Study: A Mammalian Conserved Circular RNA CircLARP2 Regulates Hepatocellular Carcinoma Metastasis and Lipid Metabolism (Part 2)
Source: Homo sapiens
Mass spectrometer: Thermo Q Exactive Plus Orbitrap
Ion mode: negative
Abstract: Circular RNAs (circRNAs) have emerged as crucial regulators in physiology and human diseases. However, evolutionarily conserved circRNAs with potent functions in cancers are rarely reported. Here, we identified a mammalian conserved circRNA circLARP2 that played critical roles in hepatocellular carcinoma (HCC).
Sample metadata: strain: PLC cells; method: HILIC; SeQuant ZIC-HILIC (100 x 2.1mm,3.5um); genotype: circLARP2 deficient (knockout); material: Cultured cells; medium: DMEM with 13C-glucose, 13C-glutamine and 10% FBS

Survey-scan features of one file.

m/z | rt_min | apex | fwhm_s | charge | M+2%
431.230 | 2.27 | 1.5e5 | 2 | 1 | -
288.145 | 2.27 | 1.4e5 | 2 | - | -
203.092 | 2.28 | 2.1e5 | 2 | - | -
136.894 | 2.28 | 1.4e5 | 4 | - | -
255.822 | 2.29 | 8.1e5 | 27 | - | -
257.819 | 2.29 | 7.5e5 | 27 | - | -
219.845 | 2.29 | 7.1e5 | 46 | - | -
221.842 | 2.29 | 4.6e5 | 45 | - | -
259.816 | 2.29 | 2.7e5 | 22 | - | -
134.025 | 2.29 | 2.0e5 | 2 | - | -
265.851 | 2.29 | 1.7e5 | 108 | - | -
125.097 | 2.30 | 9.1e5 | 2 | 1 | -
244.072 | 2.30 | 6.2e5 | 2 | 1 | 36
322.088 | 2.30 | 5.9e5 | 2 | 1 | -
208.095 | 2.30 | 5.6e5 | 2 | 1 | -
286.038 | 2.30 | 4.5e5 | 2 | 1 | 41
331.036 | 2.30 | 3.4e5 | 2 | - | -
312.060 | 2.30 | 2.6e5 | 2 | - | -
276.009 | 2.30 | 2.0e5 | 2 | - | -
187.110 | 2.30 | 1.8e5 | 2 | - | -
377.041 | 2.30 | 1.7e5 | 2 | - | -
276.083 | 2.30 | 1.7e5 | 2 | - | -
311.986 | 2.30 | 1.6e5 | 2 | - | -
142.124 | 2.30 | 1.4e5 | 2 | - | -
222.090 | 2.30 | 1.4e5 | 2 | - | -
346.955 | 2.30 | 6.5e5 | 2 | 1 | 91
249.978 | 2.30 | 3.7e5 | 76 | - | -
350.949 | 2.30 | 2.0e5 | 2 | - | -
390.076 | 2.30 | 1.9e5 | 2 | - | -
356.984 | 2.30 | 1.7e5 | 2 | - | -
247.119 | 2.31 | 2.7e5 | 2 | - | -
242.140 | 2.35 | 8.5e5 | 2 | 1 | -
131.071 | 2.35 | 1.9e5 | 2 | - | -
191.094 | 2.35 | 6.0e5 | 2 | - | -
186.077 | 2.35 | 2.4e5 | 2 | - | -
259.081 | 2.35 | 1.6e5 | 2 | - | -
206.046 | 2.36 | 5.1e5 | 2 | - | -
174.104 | 2.36 | 1.4e5 | 2 | - | -
195.064 | 2.38 | 6.3e5 | 2 | 1 | -
263.051 | 2.38 | 2.1e5 | 2 | - | -
111.081 | 2.38 | 1.7e5 | 2 | - | -
247.100 | 2.39 | 1.9e5 | 2 | - | -
245.093 | 2.39 | 1.4e5 | 2 | - | -
198.113 | 2.39 | 5.1e5 | 2 | 1 | -
240.124 | 2.40 | 1.8e5 | 2 | - | -
357.203 | 2.40 | 1.5e5 | 2 | - | -
259.119 | 2.42 | 1.5e5 | 2 | - | -
217.108 | 2.43 | 3.2e5 | 2 | 1 | -
182.988 | 2.44 | 4.4e5 | 9 | - | -
329.122 | 2.45 | 1.5e5 | 2 | - | -
268.117 | 2.45 | 2.8e5 | 2 | - | -
193.050 | 2.45 | 2.0e5 | 8 | 1 | -
312.114 | 2.45 | 1.6e5 | 2 | - | -
144.045 | 2.46 | 2.5e5 | 2 | - | -
279.614 | 2.46 | 2.3e5 | 14 | - | -
221.947 | 2.46 | 3.5e5 | 78 | - | -
127.076 | 2.49 | 7.5e5 | 2 | 1 | -
307.112 | 2.49 | 2.1e5 | 2 | 1 | -
261.036 | 2.49 | 1.8e5 | 2 | - | -
241.073 | 2.49 | 1.5e5 | 2 | - | -
357.240 | 2.49 | 1.4e5 | 2 | - | -
371.219 | 2.49 | 1.6e5 | 2 | - | -
119.947 | 2.51 | 1.6e5 | 46 | - | -
142.051 | 2.51 | 1.7e5 | 2 | - | -
228.903 | 2.51 | 1.4e5 | 48 | - | -
175.097 | 2.52 | 1.9e5 | 2 | - | -
227.093 | 2.53 | 2.4e5 | 2 | - | -
212.129 | 2.54 | 7.2e5 | 2 | 1 | -
277.067 | 2.54 | 5.7e5 | 2 | 1 | -
125.097 | 2.54 | 5.3e5 | 2 | 1 | -
267.038 | 2.54 | 2.6e5 | 2 | - | -
335.026 | 2.54 | 1.5e5 | 2 | - | -
345.054 | 2.55 | 2.3e5 | 2 | - | -
243.124 | 2.56 | 2.0e5 | 2 | - | -
168.103 | 2.57 | 1.5e5 | 2 | - | -
225.113 | 2.58 | 2.4e5 | 2 | - | -
189.113 | 2.59 | 1.8e5 | 3 | - | -
171.103 | 2.59 | 2.6e5 | 4 | 1 | -
296.890 | 2.63 | 1.8e5 | 43 | - | -
183.005 | 2.63 | 2.1e5 | 2 | - | -
169.087 | 2.64 | 2.1e5 | 2 | - | -
344.244 | 2.66 | 2.7e5 | 2 | 1 | -
229.062 | 2.67 | 1.6e5 | 2 | - | -
281.124 | 2.67 | 1.5e5 | 10 | - | -
164.927 | 2.67 | 2.1e5 | 63 | - | -
433.105 | 2.68 | 7.6e5 | 2 | 1 | -
145.087 | 2.68 | 7.4e5 | 2 | 1 | -
501.093 | 2.68 | 2.1e5 | 2 | 1 | -
423.076 | 2.68 | 1.8e5 | 2 | - | -
280.622 | 2.68 | 5.2e5 | 9 | - | -
226.145 | 2.69 | 1.5e5 | 2 | - | -
223.095 | 2.71 | 1.7e5 | 2 | - | -
421.187 | 2.72 | 5.4e5 | 2 | 1 | -
190.051 | 2.73 | 2.5e5 | 2 | - | -
156.066 | 2.73 | 2.0e5 | 3 | - | -
369.239 | 2.73 | 1.5e5 | 2 | - | -
269.139 | 2.73 | 2.0e5 | 2 | - | -
159.103 | 2.77 | 1.6e5 | 2 | - | -
890.569 | 2.77 | 1.3e5 | 46 | 1 | -
886.551 | 2.78 | 1.9e5 | 40 | - | -
